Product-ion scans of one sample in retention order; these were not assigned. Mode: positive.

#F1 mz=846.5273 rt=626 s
{111.123   31, 121.102   32, 146.982   780, 147.986   33, 158.963   192, 164.991   39, 226.953   182, 237.220   35, 441.230   38, 463.227   32, 465.232   44, 573.389   31, 573.486   204, 574.490   108, 595.470   841, 596.397   54, 596.471   279, 597.485   111, 598.485   35, 643.524   86, 644.497   55, 719.271   38, 719.336   33, 719.462   651, 720.386   42, 720.460   282, 721.469   86, 778.408   64, 778.541   999, 779.379   36, 779.432   55, 779.547   427, 780.437   34, 780.545   140, 781.557   69}

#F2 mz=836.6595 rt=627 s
{135.006   36, 146.983   307, 158.946   42, 176.066   52, 177.061   47, 182.152   47, 184.053   44, 184.076   154, 216.912   111, 226.955   43, 362.937   47, 494.283   93, 495.293   54, 573.494   38, 585.502   39, 595.454   119, 595.490   92, 596.467   99, 643.530   68, 649.539   55, 709.504   41, 719.404   43, 719.483   172, 720.456   76, 768.547   73, 768.594   93, 770.592   42, 778.427   62, 778.506   179, 778.545   142, 779.526   49, 779.557   65, 832.513   41, 832.692   59, 833.669   55, 836.662   999}

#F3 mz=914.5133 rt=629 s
{135.125   35, 146.983   830, 158.968   404, 226.951   874, 227.955   51, 294.947   93, 463.224   44, 464.218   34, 465.238   55, 573.396   42, 573.491   215, 574.462   82, 574.500   56, 595.470   550, 596.405   93, 596.473   331, 597.489   101, 643.524   53, 719.193   34, 719.328   75, 719.462   494, 720.382   54, 720.460   259, 721.454   110, 722.490   33, 778.356   47, 778.419   123, 778.535   999, 779.414   103, 779.543   433, 780.530   181, 781.548   52, 782.532   64}

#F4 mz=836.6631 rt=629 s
{146.982   211, 147.006   25, 184.072   168, 216.921   76, 218.924   31, 226.950   66, 290.948   24, 443.087   22, 484.313   24, 494.261   31, 494.298   54, 563.496   34, 573.466   43, 595.469   141, 596.474   97, 630.266   38, 643.519   32, 644.540   24, 650.521   22, 674.520   22, 704.635   22, 709.485   27, 719.460   83, 720.445   38, 720.490   38, 766.489   23, 768.545   34, 769.528   25, 778.492   66, 778.558   80, 779.556   64, 780.526   22, 792.980   22, 834.621   34, 836.662   999}

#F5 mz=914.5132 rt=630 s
{146.944   50, 146.981   704, 148.987   42, 158.962   376, 164.990   63, 206.886   33, 226.881   40, 226.950   899, 227.957   45, 294.937   44, 463.240   40, 573.500   165, 574.491   90, 595.370   64, 595.470   514, 596.468   155, 597.488   78, 643.498   56, 719.466   650, 720.470   292, 721.484   32, 778.416   85, 778.543   999, 779.353   32, 779.473   136, 779.538   330, 780.498   130, 780.535   152, 781.551   31}

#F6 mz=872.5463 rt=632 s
{146.984   920, 158.930   56, 226.954   187, 597.505   54, 599.420   61, 599.502   217, 600.494   107, 601.508   81, 619.463   135, 621.363   55, 621.483   612, 622.417   77, 622.490   249, 623.398   53, 623.497   118, 743.476   53, 745.413   136, 745.473   460, 746.420   52, 746.477   212, 747.460   71, 778.540   85, 802.541   103, 803.509   65, 804.381   96, 804.551   999, 805.447   93, 805.552   407, 806.569   155, 868.661   151, 868.699   197, 869.609   54, 869.688   190, 869.710   226, 870.643   75, 870.704   126}

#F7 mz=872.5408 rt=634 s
{146.943   71, 146.980   788, 147.984   158, 158.964   126, 164.993   150, 188.004   60, 226.952   134, 298.145   59, 298.170   53, 595.484   68, 599.454   147, 600.492   57, 619.448   67, 621.484   646, 622.394   54, 622.484   209, 623.495   153, 719.482   73, 745.284   71, 745.401   91, 745.471   574, 746.414   70, 746.483   234, 747.469   56, 802.545   128, 804.336   63, 804.449   136, 804.559   999, 805.403   60, 805.496   204, 805.550   369, 806.544   153, 868.691   240, 869.683   428, 870.563   70, 870.709   165}

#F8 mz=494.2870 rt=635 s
{160.995   205, 184.063   287, 220.047   208, 317.243   197, 476.267   189, 492.221   495, 492.263   999}

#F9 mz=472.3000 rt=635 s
{135.004   115, 269.089   48, 386.135   47, 454.291   46, 472.299   999}

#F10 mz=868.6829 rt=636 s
{99.074   42, 146.980   215, 158.965   36, 216.927   42, 226.919   36, 226.959   37, 288.061   37, 298.162   67, 462.907   37, 494.281   45, 559.518   36, 595.459   37, 599.444   41, 599.486   94, 600.532   44, 620.401   42, 620.446   42, 621.434   139, 621.487   174, 622.495   49, 633.514   55, 743.420   51, 743.456   89, 744.500   34, 745.451   145, 746.485   45, 779.536   43, 802.338   39, 802.496   77, 802.537   108, 804.546   280, 805.567   77, 806.554   39, 866.652   52, 868.681   999}

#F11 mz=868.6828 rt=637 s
{95.084   54, 146.982   243, 147.988   29, 176.070   29, 184.073   48, 206.890   31, 226.946   85, 390.984   30, 421.237   53, 487.197   31, 494.267   40, 597.481   65, 599.485   36, 616.592   32, 619.461   29, 621.258   43, 621.397   41, 621.473   170, 666.470   31, 693.399   34, 719.463   34, 721.467   33, 743.467   65, 744.454   47, 745.480   215, 753.557   30, 802.529   73, 804.555   241, 805.472   31, 805.555   41, 810.301   29, 865.761   29, 866.689   39, 868.681   999}

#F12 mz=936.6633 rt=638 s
{146.950   49, 146.982   162, 158.965   55, 216.921   80, 226.955   107, 294.931   56, 362.937   42, 484.315   44, 599.496   65, 618.578   46, 619.465   49, 621.497   195, 720.487   52, 743.325   49, 743.443   45, 743.491   48, 745.430   68, 745.479   136, 746.436   58, 746.506   71, 778.453   43, 778.541   49, 779.523   43, 802.532   96, 803.515   76, 804.401   71, 804.505   147, 804.557   326, 805.528   73, 868.556   122, 868.685   999, 869.475   48, 869.536   68, 869.675   432, 870.594   63, 870.682   107}

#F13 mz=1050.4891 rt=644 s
{146.981   111, 148.988   40, 158.964   65, 226.954   233, 362.924   33, 494.291   31, 573.457   34, 595.385   39, 595.475   132, 596.471   104, 719.267   37, 719.468   281, 720.462   119, 721.458   41, 778.347   41, 778.535   999, 779.437   94, 779.536   672, 780.539   157, 804.513   35, 846.495   47, 846.533   65, 847.527   40, 983.705   43}

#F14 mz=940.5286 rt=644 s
{146.978   331, 158.965   132, 164.995   71, 226.952   729, 362.931   65, 430.915   105, 465.147   71, 494.281   77, 599.474   110, 600.506   71, 600.550   87, 621.414   83, 621.484   495, 622.478   124, 668.619   82, 669.537   64, 670.610   64, 743.464   62, 745.481   444, 746.476   248, 778.406   70, 778.446   65, 778.523   64, 802.540   144, 804.544   999, 805.456   86, 805.504   178, 805.554   400, 806.451   63, 806.565   107, 868.691   450, 869.497   79, 869.594   94, 869.687   554, 870.568   81, 870.701   167}

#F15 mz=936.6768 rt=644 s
{146.981   373, 158.964   128, 226.955   350, 294.937   44, 411.203   46, 488.317   48, 495.273   54, 595.462   83, 599.435   56, 599.492   117, 619.450   50, 620.482   46, 621.483   225, 622.474   45, 668.606   66, 743.440   53, 745.476   183, 778.540   261, 779.555   48, 802.544   140, 804.448   53, 804.545   330, 805.557   180, 806.476   45, 806.540   67, 806.583   59, 868.376   47, 868.499   57, 868.686   999, 869.500   44, 869.609   125, 869.695   650, 870.664   104, 870.697   130, 890.607   50, 933.645   47}

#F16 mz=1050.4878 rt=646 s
{146.981   135, 226.954   219, 362.926   39, 573.476   36, 574.479   38, 595.468   122, 596.469   45, 621.484   35, 719.468   286, 720.458   140, 721.473   30, 752.505   31, 778.299   32, 778.358   80, 778.412   82, 778.537   999, 779.446   69, 779.535   375, 780.423   32, 780.468   46, 780.550   102, 804.551   71, 846.529   76, 982.660   34}

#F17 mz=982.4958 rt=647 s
{146.979   178, 147.986   41, 158.966   105, 226.950   115, 421.213   50, 430.889   32, 465.228   31, 573.482   47, 574.470   33, 595.354   52, 595.416   91, 595.466   312, 596.455   67, 597.478   39, 719.373   57, 719.443   249, 720.401   42, 720.473   96, 721.477   81, 753.525   51, 778.533   999, 779.539   390, 780.537   150, 781.554   53, 846.507   79}

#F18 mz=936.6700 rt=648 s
{119.117   48, 146.979   188, 158.959   105, 226.917   56, 226.953   146, 294.937   68, 411.049   51, 465.239   52, 595.475   63, 596.472   90, 599.510   86, 619.460   74, 621.423   100, 621.474   230, 622.465   67, 683.792   51, 719.461   66, 743.457   89, 745.474   188, 746.460   85, 779.551   63, 804.336   58, 804.449   71, 804.538   349, 805.505   61, 805.582   111, 868.473   80, 868.529   108, 868.606   246, 868.679   999, 869.570   92, 869.680   390, 870.668   157, 870.721   124, 934.882   56, 936.676   57}

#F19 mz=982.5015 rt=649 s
{146.980   244, 226.949   116, 421.216   52, 573.488   33, 595.393   41, 595.465   171, 596.390   45, 596.481   69, 597.462   36, 621.482   39, 719.460   426, 720.470   175, 721.467   77, 778.533   999, 779.401   36, 779.543   401, 780.539   150, 781.577   37, 804.567   39, 846.461   39, 846.509   55, 847.536   34, 850.675   43}

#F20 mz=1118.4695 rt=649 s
{146.983   45, 184.088   33, 226.951   135, 430.912   54, 494.287   60, 573.467   37, 595.474   65, 596.466   31, 621.486   47, 630.245   31, 642.557   32, 719.312   41, 719.380   34, 719.463   211, 720.480   85, 726.559   41, 752.528   40, 776.526   41, 778.387   83, 778.430   115, 778.535   999, 779.449   85, 779.534   446, 780.429   32, 780.533   111, 781.540   50, 782.561   36, 804.552   94, 805.551   42, 828.551   31, 846.440   41, 846.531   81, 847.496   55, 850.667   55, 914.525   32, 982.427   33}

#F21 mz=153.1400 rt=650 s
{96.079   73, 110.072   28, 111.095   32, 116.055   24, 125.109   158, 153.137   999}

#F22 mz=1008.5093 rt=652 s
{146.983   300, 158.956   97, 226.955   315, 362.902   83, 494.278   65, 595.453   110, 599.522   64, 621.484   156, 622.504   92, 719.453   207, 720.441   90, 745.377   114, 745.410   130, 745.474   339, 746.471   112, 748.494   107, 766.525   62, 778.528   263, 779.538   185, 802.460   60, 802.497   114, 802.553   164, 803.516   64, 804.478   355, 804.552   999, 805.483   110, 805.551   468, 806.543   196, 828.557   83, 868.609   141, 868.683   241, 869.625   72, 869.688   139, 870.703   153, 872.514   69, 872.589   64}

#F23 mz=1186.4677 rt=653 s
{146.986   157, 226.957   91, 430.906   70, 467.269   53, 595.474   64, 596.432   57, 597.484   54, 719.428   113, 719.468   265, 720.448   59, 721.497   68, 745.487   69, 752.533   55, 753.550   106, 764.464   61, 778.343   79, 778.395   64, 778.532   999, 779.381   100, 779.531   694, 780.486   86, 780.553   170, 781.558   87, 783.500   69, 804.557   191, 804.593   160, 805.474   67, 805.548   93, 806.546   64, 816.551   94, 828.579   53, 833.584   59, 846.518   177, 847.529   128, 850.698   72, 914.478   66}

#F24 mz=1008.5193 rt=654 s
{146.981   238, 158.962   88, 226.955   165, 524.319   102, 595.472   67, 596.490   75, 599.501   76, 600.481   77, 600.528   63, 621.482   207, 622.487   159, 645.494   75, 719.435   62, 745.486   290, 746.470   118, 747.492   133, 752.507   87, 778.480   114, 778.535   202, 779.554   154, 802.497   66, 802.553   82, 804.414   69, 804.554   999, 805.567   493, 806.487   74, 806.548   97, 806.602   156, 807.572   165, 828.586   72, 868.592   70, 868.671   168, 869.705   192, 870.699   65, 872.484   68, 873.533   67}

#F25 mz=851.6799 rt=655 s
{146.983   399, 164.996   114, 226.945   77, 430.910   46, 465.194   35, 494.290   35, 542.492   46, 574.500   148, 575.475   50, 583.483   37, 595.481   69, 596.383   44, 596.478   126, 597.478   115, 645.543   43, 646.345   34, 666.488   35, 671.515   152, 672.508   38, 719.458   93, 720.389   35, 720.462   171, 721.330   61, 721.408   69, 721.476   188, 778.549   59, 779.437   80, 779.539   292, 780.497   108, 780.550   154, 781.547   46, 782.574   41, 795.477   52, 796.491   32, 848.572   34, 851.679   999}

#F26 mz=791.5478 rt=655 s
{146.982   471, 164.001   83, 184.075   999, 185.076   100, 226.952   79, 270.988   96, 542.455   62, 573.455   71, 595.464   94, 596.481   95, 599.490   119, 607.467   152, 608.457   75, 609.481   62, 611.509   107, 612.506   74, 621.471   120, 622.393   62, 662.610   73, 666.473   86, 667.454   102, 667.489   87, 719.427   103, 725.555   285, 726.507   71, 726.550   152, 731.463   66, 732.458   72, 735.482   83, 745.465   192, 746.488   79, 758.542   65, 778.521   272, 779.540   93, 789.528   62, 791.548   84}

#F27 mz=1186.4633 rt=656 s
{146.982   77, 184.061   67, 198.091   49, 226.955   81, 382.008   37, 422.896   56, 430.919   54, 573.477   53, 595.475   115, 719.457   290, 720.463   79, 745.462   92, 753.512   48, 762.807   37, 778.374   58, 778.533   999, 779.372   62, 779.545   423, 780.537   165, 781.547   38, 804.556   174, 805.543   74, 806.561   48, 820.509   43, 828.572   76, 846.465   42, 846.524   165, 850.657   55, 850.717   62, 851.642   43, 851.693   44, 914.524   60}

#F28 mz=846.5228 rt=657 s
{146.982   651, 158.967   39, 164.994   50, 465.230   31, 573.487   238, 574.481   85, 575.496   37, 595.469   703, 596.473   321, 597.471   59, 719.461   579, 720.463   244, 721.463   54, 778.324   34, 778.538   999, 779.542   512, 780.538   153}

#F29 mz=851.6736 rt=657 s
{108.098   33, 146.981   370, 158.964   114, 164.996   58, 226.930   33, 226.953   104, 439.217   34, 484.315   34, 494.290   64, 510.287   33, 573.486   44, 574.487   108, 575.496   89, 595.435   39, 595.486   50, 596.408   93, 596.467   166, 597.479   112, 598.466   46, 649.534   42, 671.493   129, 672.438   36, 672.497   36, 720.467   203, 721.475   108, 722.398   30, 740.527   29, 778.555   34, 779.536   279, 780.443   29, 780.529   198, 781.513   41, 781.566   87, 782.563   51, 795.488   48, 851.676   999}

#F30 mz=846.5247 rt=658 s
{146.983   767, 147.982   31, 158.965   31, 164.990   42, 226.951   37, 237.224   39, 465.239   38, 573.488   261, 574.494   105, 575.496   53, 595.465   661, 596.388   35, 596.472   275, 597.479   64, 719.299   34, 719.462   685, 720.463   230, 721.473   72, 778.536   999, 779.440   66, 779.542   595, 780.539   162, 781.545   33}

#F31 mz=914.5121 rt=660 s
{146.982   538, 158.965   95, 164.994   47, 226.951   222, 573.487   177, 574.484   59, 595.390   105, 595.466   419, 596.470   231, 597.477   72, 719.462   386, 720.464   173, 721.468   81, 778.352   35, 778.535   999, 779.539   433, 780.546   144, 804.546   30, 850.497   31, 850.678   144, 851.672   52}

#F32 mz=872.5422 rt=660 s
{146.981   915, 164.989   50, 184.068   81, 298.153   50, 599.466   83, 599.507   170, 600.495   88, 601.516   57, 619.466   99, 621.368   67, 621.484   881, 622.341   59, 622.426   71, 622.483   261, 623.494   114, 743.466   55, 745.400   128, 745.474   599, 746.393   54, 746.480   265, 747.429   57, 747.490   140, 802.533   54, 803.538   69, 804.347   53, 804.408   114, 804.551   999, 805.385   64, 805.474   139, 805.558   614, 806.487   49, 806.550   176, 868.637   67, 868.681   90, 869.692   259, 870.710   102}

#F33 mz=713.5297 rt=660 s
{146.984   69, 330.235   52, 510.281   94, 510.445   59, 645.410   118, 645.546   999, 646.429   89, 646.551   343, 647.513   73, 647.552   70, 710.466   70, 711.523   55}

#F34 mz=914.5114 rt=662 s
{146.982   515, 164.994   53, 226.952   107, 573.486   132, 574.493   82, 595.364   31, 595.467   347, 596.464   157, 597.479   40, 719.332   33, 719.463   424, 720.467   202, 721.482   42, 778.350   45, 778.393   62, 778.536   999, 779.538   431, 780.532   200, 850.630   75, 850.675   92, 851.640   31}

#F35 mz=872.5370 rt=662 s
{146.980   791, 148.985   35, 164.994   87, 175.152   43, 226.956   76, 247.028   31, 465.179   43, 465.227   50, 595.453   38, 598.447   32, 599.502   150, 600.510   80, 619.483   62, 621.344   56, 621.484   617, 622.485   289, 623.457   66, 623.508   68, 743.447   35, 745.478   498, 746.471   278, 747.484   94, 778.553   33, 802.539   55, 803.521   66, 804.317   35, 804.413   47, 804.549   999, 805.386   46, 805.549   542, 806.534   105, 807.559   63, 868.692   88, 869.628   43, 869.685   154, 870.697   76}

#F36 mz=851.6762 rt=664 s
{146.981   950, 148.978   75, 158.971   159, 164.994   79, 184.073   101, 226.944   192, 230.157   62, 263.163   62, 463.209   59, 574.469   216, 575.452   76, 595.449   108, 596.424   271, 596.466   421, 597.474   198, 598.478   81, 649.532   72, 671.463   226, 671.497   306, 672.410   70, 672.475   126, 719.451   107, 720.461   237, 721.437   206, 721.489   146, 722.474   113, 779.401   74, 779.538   598, 780.464   87, 780.541   297, 781.536   284, 782.558   134, 795.427   60, 795.497   240, 796.510   94, 851.667   999}

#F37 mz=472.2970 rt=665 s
{98.005   374, 135.001   999, 415.285   407, 470.473   435}

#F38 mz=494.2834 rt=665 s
{156.967   28, 158.965   43, 492.267   115, 494.284   999}

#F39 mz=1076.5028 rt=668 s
{146.981   220, 226.948   96, 573.465   62, 595.467   85, 621.466   99, 621.494   141, 719.450   145, 720.437   64, 720.472   109, 725.550   53, 745.382   110, 745.492   323, 746.489   114, 747.461   61, 747.511   58, 752.527   93, 766.530   51, 778.472   220, 778.533   360, 779.456   64, 779.547   186, 781.532   61, 790.532   66, 802.549   133, 804.389   67, 804.551   999, 805.557   458, 806.527   197, 807.533   61, 807.581   59, 807.635   55, 829.579   56, 872.532   98, 940.533   51}

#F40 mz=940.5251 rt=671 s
{146.944   41, 146.983   567, 147.983   40, 164.989   67, 184.076   32, 200.957   32, 463.218   52, 465.244   31, 494.284   45, 595.477   42, 596.471   34, 599.485   162, 600.506   92, 601.520   31, 621.303   36, 621.484   570, 622.487   221, 623.500   81, 719.468   52, 720.476   32, 745.339   31, 745.475   502, 746.486   228, 747.457   54, 778.521   99, 779.552   45, 802.509   62, 803.537   44, 804.552   999, 805.551   532, 806.564   161, 807.552   33, 937.712   53}

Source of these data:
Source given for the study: animalia
Mass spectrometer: maXis
Preparation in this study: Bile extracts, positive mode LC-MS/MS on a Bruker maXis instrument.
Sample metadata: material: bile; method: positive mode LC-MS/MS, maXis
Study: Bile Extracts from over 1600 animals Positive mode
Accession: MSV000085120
